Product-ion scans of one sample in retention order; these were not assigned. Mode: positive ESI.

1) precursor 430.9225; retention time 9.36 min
tall, > 50 %: 226.952 | medium, 15–50 %: 362.925 294.937 | short, ≤ 15 %: 429.318 158.959 363.939 227.957 228.956 296.991 429.223 428.161 428.239 428.296 303.063

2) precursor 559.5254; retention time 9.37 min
tall, > 50 %: 559.519 216.918 557.472 420.888 257.110 135.001 293.054 200.951 230.890 243.944 | medium, 15–50 %: 354.828 449.121 557.552 149.993

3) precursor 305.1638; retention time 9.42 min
tall, > 50 %: 305.160 | short, ≤ 15 %: 275.037 173.115 303.140 303.109 243.140 208.972 129.987

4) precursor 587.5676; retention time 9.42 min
tall, > 50 %: 584.881 226.955 585.471 554.367 523.408 584.370 135.110 585.331 294.948 281.293 268.960 317.092 552.336 529.224

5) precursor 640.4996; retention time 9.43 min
tall, > 50 %: 283.267 621.082 231.109 566.913 570.362 378.914 311.296 636.971 457.360 637.504 226.950 430.928 610.324 216.925

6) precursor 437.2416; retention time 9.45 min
tall, > 50 %: 437.236 | short, ≤ 15 %: 399.205 300.975 303.136 435.274 351.011 134.996 279.085 367.061 254.885 256.903 367.949 163.994 320.855

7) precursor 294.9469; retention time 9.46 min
tall, > 50 %: 293.244 158.964 | medium, 15–50 %: 160.131 226.952 293.216 124.109 161.130 189.103 151.072 274.220 | short, ≤ 15 %: 238.941 293.186 142.121

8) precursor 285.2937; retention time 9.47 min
tall, > 50 %: 285.290 183.166 | medium, 15–50 %: 166.968 240.173 210.878 158.965 243.885 283.111 217.095 283.182 283.215 240.237 244.264

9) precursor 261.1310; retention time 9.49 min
tall, > 50 %: 261.132 | short, ≤ 15 %: 107.970 159.105 259.086 259.107

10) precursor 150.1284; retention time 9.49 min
tall, > 50 %: 148.108 150.126 108.075 | medium, 15–50 %: 133.094 133.070 148.137 106.060 147.977 132.076 140.055 116.966 134.095 136.097 120.075

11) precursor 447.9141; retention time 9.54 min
tall, > 50 %: 382.311 446.296 226.949 381.298 243.947 | medium, 15–50 %: 446.266 106.943 446.406 264.906 242.923 310.992 311.926 107.964 158.963

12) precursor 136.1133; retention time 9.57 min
tall, > 50 %: 136.111 | medium, 15–50 %: 121.087 134.078 | short, ≤ 15 %: 107.071 134.095 108.084 133.070 122.088 120.079 121.113 119.065 106.060 134.175

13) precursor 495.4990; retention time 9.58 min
tall, > 50 %: 226.951 285.289 254.249 | medium, 15–50 %: 282.281 313.321 267.278 314.327 268.283 295.311 362.927 255.249 283.292 286.288 | short, ≤ 15 %: 409.193

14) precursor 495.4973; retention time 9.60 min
tall, > 50 %: 226.954 | medium, 15–50 %: 285.291 254.247 313.326 362.927 158.960 493.218 282.279 492.804 | short, ≤ 15 %: 255.255 314.325 283.275 295.313 267.290

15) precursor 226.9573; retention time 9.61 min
tall, > 50 %: 158.962 197.102 | medium, 15–50 %: 147.090 183.104 168.066 185.112 171.102 148.955

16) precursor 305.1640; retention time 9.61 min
tall, > 50 %: 166.984 234.018 303.095 303.156 238.901 260.115

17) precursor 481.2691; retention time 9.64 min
tall, > 50 %: 481.263 | medium, 15–50 %: 450.256 235.140 479.263 301.144 | short, ≤ 15 %: 479.150 413.273 411.838 293.060 170.091 478.414 478.936 382.339 411.870

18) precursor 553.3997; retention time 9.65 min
tall, > 50 %: 551.355 553.395 | medium, 15–50 %: 550.620 551.835 242.926 482.273 200.948 469.193 298.351 313.002 324.110 377.982 550.340 271.115

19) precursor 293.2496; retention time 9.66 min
tall, > 50 %: 158.965 226.950 161.141 160.132 160.162 | medium, 15–50 %: 119.054 158.111 291.190 142.121 98.102 274.233 159.970 273.215 157.991

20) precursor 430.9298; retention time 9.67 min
tall, > 50 %: 226.951 362.926 | medium, 15–50 %: 294.938 | short, ≤ 15 %: 295.935 428.737 429.309 363.932 428.234 429.277 362.981 361.100 371.174 349.176 388.841

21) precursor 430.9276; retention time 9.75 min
tall, > 50 %: 226.953 | medium, 15–50 %: 362.922 | short, ≤ 15 %: 429.317 227.954 184.902 295.943 158.961 428.228 243.047 364.933 294.954 294.931 295.101 287.147

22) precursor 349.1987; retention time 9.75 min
tall, > 50 %: 113.085 347.183 243.944 347.127 311.125 318.167 347.157 281.971 | short, ≤ 15 %: 328.218

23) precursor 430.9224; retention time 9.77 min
tall, > 50 %: 226.951 | medium, 15–50 %: 158.961 429.319 362.924 | short, ≤ 15 %: 157.019 363.941 228.956 429.158 227.027 227.950 241.069 363.080 296.984 428.342

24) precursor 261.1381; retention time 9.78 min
tall, > 50 %: 259.113 259.081 179.984 | medium, 15–50 %: 259.141 134.999

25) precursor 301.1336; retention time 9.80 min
tall, > 50 %: 242.129 282.285 231.081 258.248 | medium, 15–50 %: 299.148 299.358

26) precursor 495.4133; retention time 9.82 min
tall, > 50 %: 226.950 | medium, 15–50 %: 294.949 227.955 303.105 362.920 493.229 366.889 316.801 440.797 270.973 452.801 473.911 493.311 242.002

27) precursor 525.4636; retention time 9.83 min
tall, > 50 %: 460.352 320.855 256.964 523.589 391.041 270.312 388.856 522.602 449.395 456.824 392.202 399.268 522.761 391.907

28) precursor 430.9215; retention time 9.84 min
tall, > 50 %: 226.952 | medium, 15–50 %: 362.923 | short, ≤ 15 %: 294.939 429.288 429.217 227.949 257.110 158.965 369.175 182.897 429.259 429.091 429.174 371.242

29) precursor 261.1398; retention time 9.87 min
tall, > 50 %: 243.214 221.026 259.080 192.130 | medium, 15–50 %: 252.066

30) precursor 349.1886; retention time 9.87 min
tall, > 50 %: 349.185 | short, ≤ 15 %: 336.149 306.182 347.171 216.916 347.263 188.953

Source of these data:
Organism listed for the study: Homo sapiens
Instrument: maXis
Study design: Skin swabs from many body sites of two healthy volunteers were analysed by LC-MS/MS to map the molecular composition of the skin surface in 3D. Beauty products used by the subjects and blanks are also included.
Data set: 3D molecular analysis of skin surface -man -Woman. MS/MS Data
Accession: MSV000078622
